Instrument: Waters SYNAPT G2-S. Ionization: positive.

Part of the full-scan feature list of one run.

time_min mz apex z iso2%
9.38 291.154 4.6e3 - -
9.39 297.144 1.6e5 1 1
9.39 341.047 2.8e3 - -
9.39 205.155 2.8e3 1 -
9.41 226.107 7.4e3 - -
9.41 360.362 3.0e3 - -
9.44 469.104 3.1e4 1 9
9.44 262.139 9.4e3 1 -
9.44 242.161 5.1e3 1 8
9.44 534.096 3.0e3 1 10
9.51 423.007 7.8e4 1 3
9.51 615.033 2.8e4 1 5
9.51 404.996 1.5e4 1 4
9.51 230.981 6.3e3 - -
9.51 845.006 6.2e3 1 -
9.51 652.980 5.7e3 1 -
9.51 460.956 3.1e3 - -
9.51 520.983 2.8e3 - -
9.51 186.991 2.6e3 - -
9.52 433.991 5.4e3 2 -
9.54 829.029 8.6e3 1 30
9.54 427.002 3.3e3 1 -
9.56 637.003 1.0e4 1 22
9.56 444.979 7.5e3 1 23
9.56 426.003 5.4e3 2 -
9.58 533.000 3.9e3 2 -
9.58 436.987 2.7e3 2 -
9.59 407.029 1.1e5 1 15
9.59 389.019 4.0e4 1 16
9.59 813.051 1.6e4 1 45
9.59 835.022 9.7e3 1 61
9.59 371.008 9.4e3 1 19
9.59 525.011 5.1e3 2 -
9.59 239.040 4.6e3 1 17
9.59 644.994 4.5e3 1 14
9.59 633.009 3.8e3 2 -
9.59 429.499 3.6e3 - -
9.59 345.029 3.6e3 1 19
9.59 740.008 3.0e3 2 -
9.59 632.009 2.9e3 2 -
9.59 729.022 2.8e3 2 -
9.59 640.999 2.8e3 1 -
9.59 418.013 2.7e3 2 -
9.59 535.997 2.6e3 2 -
9.61 621.025 3.8e4 1 36
9.61 428.999 2.7e4 1 30
9.61 301.040 1.0e4 1 16
9.61 642.994 7.1e3 - -
9.61 643.995 5.2e3 - -
9.61 526.011 4.3e3 2 -
9.61 536.996 2.8e3 2 -
9.61 150.040 2.8e3 - -
9.68 215.017 3.7e3 - -
9.78 194.030 3.2e3 - -
9.79 213.024 5.6e3 - -
9.79 526.974 4.3e3 - -
9.81 291.129 4.0e3 1 -
9.83 256.030 3.7e3 1 21
9.84 185.029 4.0e3 - -
9.88 171.014 6.6e3 - -
9.88 296.994 4.9e3 - -
9.90 275.024 4.1e4 1 15
9.90 124.024 7.6e3 - -
9.90 175.119 5.2e3 1 -
9.90 169.035 4.1e3 - -
9.90 166.035 3.3e3 - -
9.90 260.171 2.7e3 - -
9.91 114.066 3.0e3 1 22
9.98 312.979 4.2e3 1 19
10.08 189.160 5.7e4 1 1
10.08 331.134 2.8e3 1 -
10.10 130.086 2.3e4 1 -
10.10 523.161 3.8e3 1 22
10.11 311.170 3.0e3 1 -
10.11 252.134 2.8e3 1 -
10.13 255.134 3.6e3 - -
10.18 309.165 1.8e5 1 -
10.18 273.144 4.0e4 1 2
10.18 225.123 3.7e4 1 -
10.18 291.155 3.7e4 1 -
10.18 684.253 1.1e4 1 6
10.18 325.112 7.8e3 1 -
10.18 128.071 7.6e3 1 -
10.18 505.174 7.0e3 1 6
10.18 487.164 3.6e3 1 -
10.18 689.208 2.8e3 1 8
10.18 705.182 2.7e3 1 15
10.25 319.161 4.7e3 1 -
10.33 188.176 7.0e3 - -
10.38 246.181 6.9e3 1 -
10.42 151.626 1.8e4 2 -
10.42 243.170 5.2e3 1 -
10.43 302.244 2.7e3 1 -
10.49 357.249 8.6e3 1 -
10.51 175.144 1.3e4 1 -
11.32 333.335 7.9e3 - -
11.34 304.300 8.8e3 1 -
11.37 297.144 1.1e5 1 2
11.37 254.103 4.7e3 - -
11.39 332.331 3.4e4 - -
11.39 226.108 5.4e3 1 -
11.61 627.200 3.4e3 1 9
13.86 297.143 6.9e4 1 2
13.91 188.175 4.3e3 - -
13.91 226.107 3.9e3 1 -
13.96 171.149 3.4e3 1 -
17.26 142.035 3.4e3 - -
17.44 124.024 1.5e4 - -
17.44 125.025 2.7e3 - -
17.72 143.030 4.6e3 - -
18.04 226.011 2.8e3 - -
18.09 225.009 8.0e3 - -
18.61 240.987 5.6e3 - -
20.68 256.964 2.8e3 - -
